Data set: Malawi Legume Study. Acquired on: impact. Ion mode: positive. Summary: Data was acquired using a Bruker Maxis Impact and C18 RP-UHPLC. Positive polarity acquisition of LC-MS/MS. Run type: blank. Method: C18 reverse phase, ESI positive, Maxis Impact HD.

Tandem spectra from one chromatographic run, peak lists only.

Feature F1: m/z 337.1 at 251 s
191.0|7% 238.4|8% 251.0|7% 266.0|8% 267.5|7% 277.6|8% 293.0|8% 300.9|11% 301.2|8% 302.1|7% 302.4|7% 303.9|6% 304.1|8% 309.7|8% 311.4|6% 313.0|7% 315.0|15% 323.1|8% 328.9|8% 337.1|7% 337.1|100% 337.2|17%

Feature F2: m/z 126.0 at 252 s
85.0|100% 86.0|9% 103.0|18% 105.0|8% 121.0|13% 126.1|9%

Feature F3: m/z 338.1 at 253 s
165.1|14% 173.0|20% 251.0|15% 257.6|19% 266.1|23% 276.5|16% 278.0|18% 278.9|19% 282.5|22% 283.5|17% 292.9|19% 299.1|21% 304.5|19% 304.8|15% 307.4|22% 313.2|15% 314.9|15% 317.1|14% 322.2|18% 326.4|16% 332.9|16% 338.1|100%

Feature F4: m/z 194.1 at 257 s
74.9|6% 79.0|5% 95.1|8% 126.0|6% 133.0|8% 134.0|5% 135.0|5% 135.1|26% 142.0|6% 149.0|6% 163.5|6% 171.0|8% 173.1|10% 174.1|5% 174.5|8% 181.0|5% 181.6|10% 182.0|7% 182.5|12% 190.1|6% 191.0|6% 194.1|100%

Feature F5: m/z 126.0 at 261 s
79.1|7% 85.0|100% 85.1|6% 103.0|6% 110.0|9% 121.0|9% 126.1|13%

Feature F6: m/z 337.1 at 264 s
133.0|6% 134.0|5% 140.9|6% 172.9|6% 173.0|6% 186.0|6% 211.9|6% 239.1|5% 243.0|7% 283.0|5% 287.0|5% 293.0|7% 299.9|7% 303.5|6% 311.5|10% 313.2|8% 313.5|5% 315.1|5% 334.5|6% 335.0|8% 335.5|6% 337.1|100%

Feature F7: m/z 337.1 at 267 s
130.9|6% 209.5|6% 211.0|6% 233.0|6% 238.9|6% 239.9|6% 243.5|8% 245.9|8% 275.1|6% 279.6|15% 284.9|11% 295.5|8% 304.0|7% 313.1|6% 315.0|9% 322.0|6% 326.7|8% 332.9|6% 333.3|7% 337.1|100% 337.2|9% 337.2|8%

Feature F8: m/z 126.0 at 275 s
85.0|100% 103.0|16% 104.0|5% 117.0|6% 120.0|12% 121.0|8%

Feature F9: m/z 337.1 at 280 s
131.0|12% 187.1|9% 202.0|9% 203.0|7% 215.9|10% 241.0|7% 248.9|10% 264.4|8% 264.9|8% 281.9|10% 286.9|7% 293.3|10% 300.0|10% 311.5|10% 313.1|7% 318.9|10% 327.1|9% 330.9|6% 331.2|10% 332.9|8% 337.1|100% 337.2|10%

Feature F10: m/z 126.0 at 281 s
85.0|100% 103.0|15% 113.8|4% 121.0|5%

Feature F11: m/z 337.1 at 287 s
95.0|6% 109.1|7% 151.0|9% 156.1|7% 159.0|6% 161.1|7% 239.0|12% 252.0|10% 253.0|7% 259.0|7% 262.9|9% 275.9|7% 295.6|7% 301.9|6% 304.6|7% 316.9|8% 320.9|6% 325.0|7% 326.0|6% 331.2|7% 333.2|8% 337.1|100%

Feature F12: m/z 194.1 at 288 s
89.0|8% 135.0|23% 137.3|8% 144.0|7% 151.1|9% 160.1|9% 172.0|6% 173.1|12% 177.0|7% 183.5|9% 194.1|15% 194.1|100% 194.2|5%

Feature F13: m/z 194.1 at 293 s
110.0|7% 111.9|6% 131.6|9% 135.0|16% 156.1|6% 171.0|15% 173.0|10% 173.5|7% 182.6|13% 189.4|6% 194.1|100%

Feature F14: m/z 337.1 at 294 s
118.0|6% 233.9|5% 234.9|5% 254.0|7% 254.3|5% 272.1|6% 281.9|5% 283.9|5% 289.0|5% 290.4|7% 294.0|5% 296.2|6% 300.0|7% 304.1|6% 309.5|6% 312.9|7% 315.1|8% 318.6|9% 329.9|7% 331.2|11% 337.1|16% 337.1|100%

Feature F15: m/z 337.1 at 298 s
175.0|9% 177.1|8% 192.5|10% 203.0|10% 213.1|9% 222.9|15% 237.0|7% 247.0|9% 249.0|8% 267.0|8% 269.1|7% 282.4|9% 284.5|8% 290.1|11% 294.0|10% 303.0|11% 313.4|9% 316.0|9% 322.6|9% 331.2|8% 337.1|100% 337.2|11%

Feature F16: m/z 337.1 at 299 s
139.0|5% 183.7|6% 194.0|6% 199.1|5% 233.0|5% 243.5|5% 245.0|5% 250.1|4% 272.0|5% 277.9|4% 289.1|4% 293.1|4% 294.0|5% 311.0|4% 318.0|4% 319.2|5% 321.2|5% 327.6|6% 331.2|10% 337.1|8% 337.1|100% 337.2|6%

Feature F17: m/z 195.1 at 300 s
110.0|28% 135.0|57% 135.5|54% 136.1|43% 147.5|34% 157.3|40% 162.0|55% 167.1|93% 168.0|24% 171.0|64% 173.6|31% 174.1|43% 174.5|39% 175.5|37% 180.0|36% 191.5|39% 195.1|100%

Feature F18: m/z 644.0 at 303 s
125.0|8% 136.9|8% 137.0|10% 149.0|8% 213.0|12% 273.1|11% 316.1|11% 320.0|10% 404.2|10% 424.2|9% 437.2|9% 467.9|8% 479.9|11% 523.4|10% 530.8|9% 567.1|9% 590.3|14% 593.0|10% 621.0|13% 621.3|9% 641.5|9% 644.0|100%

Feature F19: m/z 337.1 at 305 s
158.9|7% 193.1|11% 219.1|6% 223.0|6% 227.0|6% 238.9|8% 248.9|5% 269.0|7% 272.0|10% 288.9|9% 291.5|6% 292.1|12% 297.0|6% 298.5|11% 305.4|8% 307.5|7% 311.2|5% 313.1|6% 321.5|14% 337.1|12% 337.1|100% 337.2|10%

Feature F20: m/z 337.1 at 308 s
107.1|6% 112.0|5% 178.9|7% 180.9|7% 193.0|6% 205.0|6% 209.0|11% 243.0|9% 250.9|6% 253.9|7% 288.7|8% 289.5|7% 295.9|8% 327.0|7% 328.9|6% 331.2|5% 335.5|7% 337.1|100% 337.2|6%

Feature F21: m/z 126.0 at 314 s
82.4|9% 85.0|100% 103.0|11% 121.0|13% 122.0|8% 126.0|6% 126.1|8%

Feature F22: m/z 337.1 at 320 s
106.0|8% 115.0|6% 151.1|7% 173.1|5% 183.0|8% 196.9|5% 229.2|7% 230.9|7% 236.9|8% 245.0|5% 282.6|6% 289.2|7% 289.4|5% 293.6|6% 295.2|8% 330.9|7% 335.2|24% 335.3|6% 337.1|5% 337.1|100% 337.2|5% 337.2|14%

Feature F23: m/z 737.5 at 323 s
184.1|7% 185.1|11% 195.0|7% 256.1|7% 268.9|7% 270.0|8% 283.0|9% 291.2|9% 336.8|10% 430.1|8% 441.6|11% 479.0|11% 528.5|10% 571.0|9% 585.0|10% 612.7|8% 653.9|9% 690.0|8% 706.7|8% 727.9|8% 731.5|8% 737.5|100%

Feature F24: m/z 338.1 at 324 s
86.1|44% 123.1|66% 132.9|53% 145.0|41% 149.1|42% 158.1|32% 177.0|51% 185.0|32% 191.0|34% 194.9|59% 196.9|56% 217.1|32% 270.9|59% 290.9|34% 295.0|42% 303.1|41% 305.1|85% 311.1|37% 313.1|36% 315.5|51% 331.2|41% 338.1|100%

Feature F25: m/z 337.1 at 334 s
88.0|5% 119.0|5% 131.1|7% 204.9|4% 209.9|6% 211.0|6% 219.0|4% 232.0|8% 233.0|5% 240.1|12% 248.9|5% 261.0|7% 264.2|5% 265.1|8% 298.1|5% 307.1|7% 317.1|6% 331.2|5% 334.0|6% 337.1|100%

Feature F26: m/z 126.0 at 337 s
85.0|100% 86.8|4% 100.9|4% 103.0|10% 117.0|6% 124.0|10%

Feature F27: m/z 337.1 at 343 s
120.0|6% 153.0|9% 203.9|7% 232.9|4% 259.9|7% 263.9|7% 266.8|5% 279.0|4% 281.4|5% 284.9|5% 287.9|5% 291.3|5% 295.0|5% 299.1|5% 301.4|7% 303.1|4% 310.9|7% 314.9|6% 316.9|6% 322.5|5% 337.1|100% 337.2|5%

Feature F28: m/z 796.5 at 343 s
91.0|13% 271.9|12% 275.1|12% 338.0|11% 365.9|15% 455.2|13% 458.8|14% 487.1|15% 515.1|12% 537.0|14% 537.5|14% 538.5|22% 640.9|14% 650.1|14% 670.1|12% 714.2|13% 714.9|13% 730.0|20% 736.5|12% 776.0|21% 796.3|16% 796.5|100%

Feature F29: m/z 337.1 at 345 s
249.0|5% 251.0|6% 265.2|7% 270.5|14% 292.2|7% 293.9|9% 294.9|6% 295.0|7% 331.2|12% 337.1|100% 337.2|8%

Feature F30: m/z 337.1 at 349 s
145.1|9% 179.0|5% 210.9|8% 217.0|6% 239.0|6% 258.0|8% 271.0|9% 276.9|5% 290.9|5% 296.4|11% 304.0|11% 310.9|9% 313.2|5% 314.0|7% 323.0|11% 324.8|6% 335.3|5% 335.5|10% 337.1|10% 337.1|100%

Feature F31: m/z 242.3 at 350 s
85.1|14% 113.1|8% 133.0|6% 147.0|9% 158.9|5% 165.2|5% 183.0|6% 192.9|7% 204.5|7% 212.1|6% 213.1|5% 223.1|10% 228.2|9% 229.2|8% 242.1|8% 242.3|100%

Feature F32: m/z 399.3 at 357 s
99.0|8% 101.1|19% 143.0|14% 165.5|7% 199.1|61% 225.1|11% 243.1|13% 259.9|7% 292.9|9% 296.3|8% 298.3|7% 299.2|100% 300.2|24% 300.6|10% 359.8|13% 367.0|10% 368.3|10% 390.0|8% 397.1|7% 399.2|7% 399.3|84% 399.3|11%

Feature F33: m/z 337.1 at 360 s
151.2|6% 163.0|10% 207.1|9% 207.1|7% 235.0|6% 254.9|7% 261.2|7% 266.6|8% 270.3|11% 278.6|10% 295.4|9% 295.8|10% 297.9|8% 302.1|8% 303.5|10% 303.5|10% 315.9|7% 317.2|8% 324.6|9% 335.2|12% 337.1|100% 337.2|7%

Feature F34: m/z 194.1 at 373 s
107.1|7% 116.0|5% 135.0|14% 170.0|13% 178.0|9% 182.0|11% 189.0|7% 194.0|6% 194.1|100%

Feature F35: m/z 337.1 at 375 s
124.0|6% 157.0|6% 159.0|6% 196.9|7% 214.9|6% 222.9|6% 225.1|8% 240.2|6% 244.9|10% 265.1|8% 273.1|7% 274.1|9% 294.0|10% 296.3|6% 321.3|5% 326.7|11% 333.0|8% 337.0|5% 337.1|100% 337.2|9%

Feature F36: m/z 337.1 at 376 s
85.0|8% 158.1|5% 210.0|8% 224.1|7% 225.9|7% 247.1|7% 265.1|7% 273.0|7% 276.9|5% 286.9|9% 296.0|5% 312.8|5% 313.0|7% 314.7|6% 315.0|7% 324.6|6% 325.0|7% 330.9|6% 332.1|8% 337.1|100% 337.2|6% 337.2|6%

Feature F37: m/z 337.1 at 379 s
141.0|7% 171.9|6% 174.0|6% 201.0|7% 215.0|6% 243.1|8% 258.9|6% 278.9|6% 295.6|6% 296.2|10% 301.8|5% 305.7|7% 315.2|11% 316.1|9% 325.6|6% 332.2|6% 335.2|5% 337.0|8% 337.1|100% 337.2|6% 337.3|12%

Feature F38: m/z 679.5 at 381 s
81.0|7% 129.1|10% 282.3|7% 311.0|9% 332.9|8% 344.1|7% 346.0|9% 361.2|7% 502.5|7% 521.6|11% 536.5|13% 537.5|15% 537.5|10% 538.4|7% 538.5|100% 539.0|7% 539.5|25% 540.5|17% 547.0|7% 610.1|8% 619.0|11% 679.6|15%

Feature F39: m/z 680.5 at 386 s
184.1|8% 233.2|8% 268.3|8% 286.9|9% 314.2|7% 326.3|11% 417.5|9% 467.2|13% 470.7|8% 502.5|14% 520.5|8% 521.5|8% 536.5|10% 538.5|11% 538.5|100% 539.5|42% 540.5|13% 609.1|9% 658.0|8% 663.4|7% 680.5|8% 680.7|8%

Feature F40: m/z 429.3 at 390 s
83.0|6% 100.0|8% 133.1|8% 193.1|6% 196.9|7% 280.1|8% 296.8|8% 357.2|8% 361.0|8% 366.9|7% 374.7|7% 384.2|9% 396.0|10% 401.4|7% 403.2|7% 404.0|7% 408.0|8% 419.9|15% 427.3|12% 427.4|12% 429.3|14% 429.3|100%

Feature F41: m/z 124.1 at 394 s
84.1|6% 85.0|5% 101.9|6% 105.3|7% 124.1|100%

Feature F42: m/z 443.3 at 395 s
118.9|8% 125.1|7% 178.1|7% 243.1|8% 250.5|9% 256.1|7% 327.0|7% 342.0|6% 343.8|7% 345.5|8% 371.2|7% 389.2|7% 395.8|5% 400.3|10% 400.8|6% 412.6|5% 417.8|7% 419.2|7% 420.3|8% 420.3|8% 443.2|10% 443.3|100%

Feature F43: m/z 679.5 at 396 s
207.0|5% 222.9|7% 227.9|5% 308.3|7% 308.3|10% 313.3|8% 387.2|7% 392.3|5% 431.9|5% 520.5|6% 521.5|11% 537.5|16% 538.5|100% 539.5|40% 540.5|10% 598.2|5% 613.6|7% 649.0|5% 650.3|5% 652.6|7% 677.5|6% 679.5|23%

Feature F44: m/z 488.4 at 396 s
83.0|17% 109.1|21% 174.2|25% 222.9|25% 229.2|19% 236.0|23% 253.0|17% 262.9|22% 279.1|26% 280.2|25% 313.3|20% 337.5|27% 355.2|22% 361.0|17% 389.0|30% 421.2|18% 426.6|26% 432.5|23% 444.0|17% 457.2|19% 480.2|32% 488.4|100%

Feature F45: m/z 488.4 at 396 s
109.1|23% 123.1|14% 135.1|25% 163.1|15% 288.9|12% 313.3|52% 316.1|13% 325.8|23% 337.3|20% 343.6|20% 362.9|15% 371.3|19% 374.2|16% 382.3|19% 401.2|25% 405.0|12% 430.9|25% 441.3|19% 442.9|12% 468.3|22% 488.3|16% 488.4|100%

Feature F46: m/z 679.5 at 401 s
140.1|6% 170.9|6% 209.1|6% 252.3|6% 294.2|7% 326.3|20% 411.7|9% 474.0|8% 536.5|7% 537.5|10% 537.6|11% 538.5|13% 538.5|100% 539.5|24% 539.9|7% 581.1|7% 598.9|6% 662.3|9% 666.2|6% 677.4|8% 679.5|7% 679.5|25%

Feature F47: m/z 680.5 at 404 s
140.2|6% 184.1|7% 250.3|6% 266.2|8% 266.3|9% 273.0|6% 280.3|11% 294.3|6% 308.3|7% 312.3|12% 326.3|6% 476.9|7% 527.2|8% 536.5|13% 537.5|14% 538.5|100% 539.5|39% 540.5|8% 540.5|11% 541.5|6% 542.5|7% 680.5|18%

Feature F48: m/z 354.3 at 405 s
124.1|32% 125.1|29% 127.1|34% 129.1|25% 135.1|27% 165.1|29% 183.0|25% 184.1|43% 207.0|25% 225.3|20% 263.2|20% 264.3|31% 271.1|22% 294.0|20% 311.2|34% 314.9|27% 315.9|22% 321.0|27% 331.2|23% 331.3|100% 338.3|24% 354.3|58%

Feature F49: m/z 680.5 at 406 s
158.7|7% 158.9|9% 280.3|7% 284.3|7% 294.3|9% 312.3|19% 351.9|12% 420.2|8% 429.2|7% 491.1|7% 514.3|12% 514.6|8% 537.5|18% 538.4|9% 538.5|100% 539.5|34% 540.5|8% 644.2|7% 662.5|10% 675.9|7% 678.5|11% 680.5|9%

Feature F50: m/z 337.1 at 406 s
99.0|8% 116.0|7% 240.2|6% 274.9|7% 275.9|9% 277.0|6% 282.3|10% 289.0|6% 289.3|11% 306.3|11% 312.0|5% 314.3|12% 335.5|5% 337.1|100%

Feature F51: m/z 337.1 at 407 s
81.0|7% 149.0|7% 149.5|7% 183.1|7% 203.0|5% 225.6|9% 226.2|11% 227.2|5% 278.9|6% 295.5|9% 306.2|7% 320.9|5% 336.8|7% 337.1|100% 337.2|6% 337.2|8%

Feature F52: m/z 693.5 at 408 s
87.0|9% 105.0|7% 200.0|7% 227.0|8% 264.3|6% 284.3|7% 308.3|12% 309.3|10% 388.0|7% 429.2|7% 516.5|7% 550.5|7% 551.5|8% 552.5|20% 552.5|100% 553.5|65% 554.6|7% 591.3|12% 621.0|7% 626.9|7% 693.5|12% 693.5|14%

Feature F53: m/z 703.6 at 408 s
184.1|100% 185.1|6% 197.1|4% 255.9|3% 305.9|3% 344.0|4% 375.1|3% 428.8|4% 519.3|5% 561.5|4% 563.5|6% 564.5|8% 566.6|5% 576.9|4% 624.5|3% 644.0|4% 644.2|3% 700.2|4% 700.5|3% 701.5|17% 702.1|4% 703.6|23%

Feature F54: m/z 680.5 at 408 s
95.1|5% 190.9|6% 266.3|5% 281.7|7% 294.5|5% 308.3|7% 312.3|10% 326.3|9% 423.4|5% 490.8|5% 520.5|7% 520.7|5% 536.5|7% 536.5|9% 537.5|17% 538.5|100% 539.5|25% 540.5|9% 568.2|5% 637.1|5% 677.6|5% 680.5|8%

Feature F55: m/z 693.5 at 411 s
160.4|9% 184.1|9% 206.9|7% 235.1|8% 266.3|12% 267.2|9% 308.3|11% 326.3|12% 327.3|11% 346.7|8% 453.2|8% 494.2|7% 534.5|11% 539.5|9% 550.5|14% 551.5|11% 552.5|100% 553.5|54% 653.0|9% 691.5|13% 693.5|8% 693.6|23%

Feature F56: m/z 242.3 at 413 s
85.1|11% 141.1|10% 175.0|6% 186.6|12% 195.1|9% 219.1|7% 222.9|7% 242.3|100%

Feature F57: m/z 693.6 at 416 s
83.7|7% 287.3|6% 295.2|7% 326.3|15% 421.9|6% 476.1|7% 494.8|7% 495.2|6% 523.5|6% 524.5|7% 550.5|12% 550.5|26% 551.5|8% 552.5|100% 553.1|8% 553.5|35% 554.5|9% 651.5|6% 691.5|16% 691.5|14% 693.3|9% 693.6|24%

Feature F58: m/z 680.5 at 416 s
254.3|4% 265.3|7% 294.3|5% 308.3|4% 326.3|12% 335.2|6% 349.1|5% 356.0|5% 377.8|5% 384.3|5% 520.5|25% 536.5|5% 536.5|5% 537.5|12% 538.5|100% 539.5|33% 540.5|12% 652.8|5% 666.4|4% 677.6|8% 678.5|4% 680.5|17%

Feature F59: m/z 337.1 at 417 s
81.0|13% 136.0|6% 174.9|5% 244.7|5% 256.1|5% 261.0|7% 270.9|6% 277.2|7% 278.2|7% 299.9|10% 312.2|8% 322.0|6% 332.0|5% 335.2|5% 337.0|6% 337.1|6% 337.1|100% 337.3|7%

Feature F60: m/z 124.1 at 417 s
83.1|6% 117.0|5% 124.1|16% 124.1|100%

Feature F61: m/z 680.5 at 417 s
184.1|6% 252.3|3% 295.3|3% 300.3|4% 317.1|3% 326.3|9% 426.5|3% 430.9|4% 462.3|3% 520.5|4% 521.5|7% 536.5|5% 536.5|4% 537.5|7% 537.5|5% 538.5|100% 539.3|4% 539.5|25% 540.5|9% 670.7|5% 678.5|4% 680.6|20%

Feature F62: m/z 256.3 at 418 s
81.0|5% 82.4|5% 102.1|10% 125.1|7% 126.0|7% 130.1|8% 139.1|5% 159.5|5% 161.6|9% 173.1|4% 183.0|3% 213.9|8% 219.2|4% 229.1|5% 237.2|6% 237.2|3% 244.1|5% 253.0|5% 256.0|5% 256.3|100%

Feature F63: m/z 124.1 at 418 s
82.1|8% 85.0|18% 107.1|12% 124.0|12% 124.1|100%
